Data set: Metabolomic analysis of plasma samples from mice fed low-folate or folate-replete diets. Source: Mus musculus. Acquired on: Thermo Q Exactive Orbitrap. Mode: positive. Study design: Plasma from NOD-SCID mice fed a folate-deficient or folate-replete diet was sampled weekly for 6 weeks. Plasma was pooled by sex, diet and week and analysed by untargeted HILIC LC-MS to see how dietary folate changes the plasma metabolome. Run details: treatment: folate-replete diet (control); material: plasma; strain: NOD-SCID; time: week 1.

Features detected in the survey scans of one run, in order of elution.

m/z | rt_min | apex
151.098 | 0.12 | 1.1e5
112.087 | 0.18 | 7.6e5
112.087 | 0.24 | 7.3e5
212.016 | 0.24 | 1.1e5
212.178 | 0.26 | 1.1e5
95.060 | 0.34 | 9.5e5
118.086 | 0.36 | 5.7e5
95.060 | 0.40 | 8.7e5
118.086 | 0.46 | 6.0e5
85.076 | 0.46 | 5.7e5
95.060 | 0.48 | 9.8e5
112.087 | 0.52 | 6.8e5
212.081 | 0.54 | 1.2e5
212.179 | 0.65 | 1.1e5
114.091 | 0.71 | 6.5e5
95.060 | 0.73 | 9.3e5
118.086 | 0.73 | 5.9e5
95.060 | 0.79 | 9.2e5
104.071 | 0.79 | 5.7e5
112.087 | 0.81 | 8.2e5
114.091 | 0.81 | 7.1e5
85.076 | 0.81 | 6.2e5
103.087 | 0.81 | 1.9e5
212.013 | 0.83 | 1.5e5
238.199 | 0.85 | 1.1e5
90.091 | 0.89 | 5.5e5
115.123 | 0.89 | 3.6e5
95.060 | 0.91 | 9.1e5
112.087 | 1.01 | 8.3e5
103.087 | 1.01 | 3.1e5
114.091 | 1.03 | 5.6e5
172.072 | 1.09 | 1.8e5
212.175 | 1.09 | 1.3e5
118.086 | 1.11 | 6.2e5
95.060 | 1.23 | 9.8e5
112.087 | 1.23 | 9.1e5
118.086 | 1.23 | 6.9e5
98.071 | 1.23 | 5.0e5
103.087 | 1.23 | 4.0e5
172.072 | 1.23 | 1.7e5
105.954 | 1.23 | 1.6e5
119.082 | 1.23 | 1.4e5
153.114 | 1.23 | 1.3e5
211.181 | 1.27 | 8.8e4
89.060 | 1.29 | 7.1e5
151.098 | 1.33 | 1.8e5
87.092 | 1.33 | 1.4e5
111.092 | 1.33 | 1.2e5
233.915 | 1.35 | 7.3e5
235.913 | 1.35 | 6.8e5
145.986 | 1.37 | 2.6e5
103.955 | 1.42 | 3.4e5
212.014 | 1.42 | 1.5e5
212.128 | 1.42 | 1.0e5
112.087 | 1.44 | 8.7e5
90.065 | 1.52 | 8.5e5
576.498 | 1.52 | 3.6e5
903.577 | 1.52 | 2.9e5
672.489 | 1.54 | 9.6e5
781.582 | 1.54 | 8.0e5
89.953 | 1.54 | 7.2e5
599.503 | 1.54 | 6.5e5
740.521 | 1.54 | 5.7e5
766.536 | 1.54 | 5.0e5
625.517 | 1.54 | 4.7e5
98.373 | 1.54 | 4.0e5
789.072 | 1.54 | 3.5e5
790.537 | 1.54 | 3.4e5
575.504 | 1.54 | 2.8e5
527.067 | 1.54 | 2.7e5
859.531 | 1.54 | 2.7e5
98.485 | 1.54 | 2.6e5
574.483 | 1.54 | 2.6e5
614.446 | 1.55 | 7.2e5
840.123 | 1.55 | 5.8e5
876.557 | 1.55 | 5.2e5
748.525 | 1.55 | 4.5e5
488.325 | 1.55 | 4.2e5
658.291 | 1.55 | 3.9e5
585.927 | 1.55 | 2.5e5
603.534 | 1.55 | 2.3e5
674.285 | 1.57 | 1.1e6
764.519 | 1.57 | 9.5e5
878.568 | 1.57 | 7.5e5
778.535 | 1.57 | 7.5e5
792.551 | 1.57 | 7.3e5
643.467 | 1.57 | 7.3e5
794.566 | 1.57 | 6.7e5
84.060 | 1.57 | 5.7e5
654.331 | 1.57 | 5.5e5
556.404 | 1.57 | 5.0e5
512.415 | 1.57 | 3.7e5
646.254 | 1.57 | 3.6e5
92.284 | 1.57 | 3.0e5
84.172 | 1.57 | 3.0e5
86.838 | 1.57 | 2.3e5
828.551 | 1.59 | 1.1e6
746.567 | 1.59 | 9.7e5
430.380 | 1.59 | 8.8e5
858.597 | 1.59 | 8.6e5
